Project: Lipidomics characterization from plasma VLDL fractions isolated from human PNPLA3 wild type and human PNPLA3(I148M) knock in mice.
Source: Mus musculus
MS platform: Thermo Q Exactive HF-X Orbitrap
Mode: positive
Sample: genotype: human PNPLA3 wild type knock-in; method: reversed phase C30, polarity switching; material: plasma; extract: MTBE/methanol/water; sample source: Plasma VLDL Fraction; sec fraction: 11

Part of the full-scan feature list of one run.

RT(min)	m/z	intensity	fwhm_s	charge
20.65	717.724	2.1e5	26	-
20.65	744.674	1.9e5	13	-
20.65	294.939	1.6e5	14	-
20.65	301.126	1.6e5	6	-
20.65	230.692	1.5e5	6	-
20.67	917.701	3.6e5	6	1
20.67	943.718	3.0e5	7	-
20.67	241.096	2.9e5	155	-
20.67	224.188	2.5e5	7	-
20.67	615.488	2.0e5	9	-
20.67	224.194	1.9e5	6	-
20.67	573.901	1.7e5	7	-
20.67	311.256	1.6e5	7	-
20.67	224.439	1.6e5	4	-
20.68	882.756	2.8e5	5	-
20.68	266.173	2.6e5	121	-
20.68	240.145	2.1e5	634	-
20.68	430.364	2.1e5	12	-
20.68	311.183	1.9e5	146	-
20.68	329.193	1.7e5	11	-
20.68	669.629	1.4e5	5	-
20.70	204.117	2.8e5	171	-
20.70	215.175	1.9e5	12	-
20.70	217.120	1.8e5	32	-
20.70	453.325	1.7e5	29	-
20.71	281.122	2.9e5	113	-
20.71	268.176	2.7e5	298	-
20.71	679.635	2.7e5	26	-
20.71	231.135	2.6e5	74	-
20.71	313.162	2.0e5	17	-
20.73	512.301	3.2e5	44	-
20.73	914.801	2.7e5	4	-
20.73	345.188	2.4e5	141	-
20.73	227.212	2.3e5	77	-
20.73	644.495	1.8e5	4	-
20.73	791.690	1.8e5	22	-
20.73	270.142	1.7e5	16	-
20.73	968.882	1.7e5	11	-
20.73	549.485	1.4e5	7	-
20.73	701.582	1.4e5	8	-
20.74	825.695	4.5e5	12	1
20.74	867.684	4.0e5	5	1
20.74	211.684	3.4e5	6	-
20.74	766.717	2.6e5	13	-
20.74	902.784	2.6e5	4	-
20.74	211.690	2.5e5	5	-
20.74	390.298	2.5e5	59	-
20.74	211.935	2.1e5	4	-
20.74	668.618	1.7e5	24	-
20.74	277.202	1.6e5	9	-
20.74	240.109	1.5e5	9	-
20.74	618.638	1.3e5	12	-
20.76	227.100	3.4e5	140	-
20.76	891.777	2.5e5	10	-
20.76	325.198	2.4e5	77	-
20.76	287.147	2.3e5	174	-
20.76	210.160	2.3e5	13	-
20.76	266.147	2.2e5	36	-
20.76	337.234	2.0e5	19	-
20.76	207.149	2.0e5	11	-
20.76	210.179	1.9e5	18	-
20.76	255.218	1.9e5	31	-
20.76	341.157	1.5e5	5	-
20.77	546.285	2.9e5	39	-
20.77	889.799	2.3e5	4	-
20.77	301.162	1.8e5	17	-
20.77	615.488	1.6e5	5	-
20.78	934.786	4.3e5	3	1
20.78	201.160	2.6e5	101	-
20.78	420.332	2.2e5	112	-
20.78	703.689	1.9e5	21	-
20.78	271.176	1.8e5	10	-
20.78	261.196	1.7e5	21	-
20.80	263.125	4.3e5	77	-
20.80	224.949	4.0e5	4	-
20.80	785.689	4.0e5	14	-
20.80	684.612	3.6e5	30	-
20.80	223.192	3.5e5	470	-
20.80	601.520	3.4e5	8	-
20.80	265.239	3.1e5	52	-
20.80	255.075	2.9e5	141	-
20.80	319.284	2.9e5	17	-
20.80	249.171	2.7e5	100	-
20.80	219.086	2.7e5	13	-
20.80	343.224	2.7e5	23	-
20.80	205.075	2.4e5	80	-
20.80	408.332	2.2e5	21	-
20.80	637.624	2.2e5	57	-
20.80	210.098	2.2e5	6	-
20.80	307.249	2.1e5	124	-
20.80	240.171	2.0e5	42	-
20.80	638.627	1.5e5	4	-
20.81	954.813	4.5e5	6	1
20.81	350.298	4.1e5	41	-
20.81	309.228	3.9e5	16	-
20.81	1055.895	3.6e5	4	-
20.81	856.747	3.0e5	4	-
20.81	248.135	2.5e5	106	-
20.81	291.254	2.4e5	12	-
20.81	338.217	2.2e5	99	-
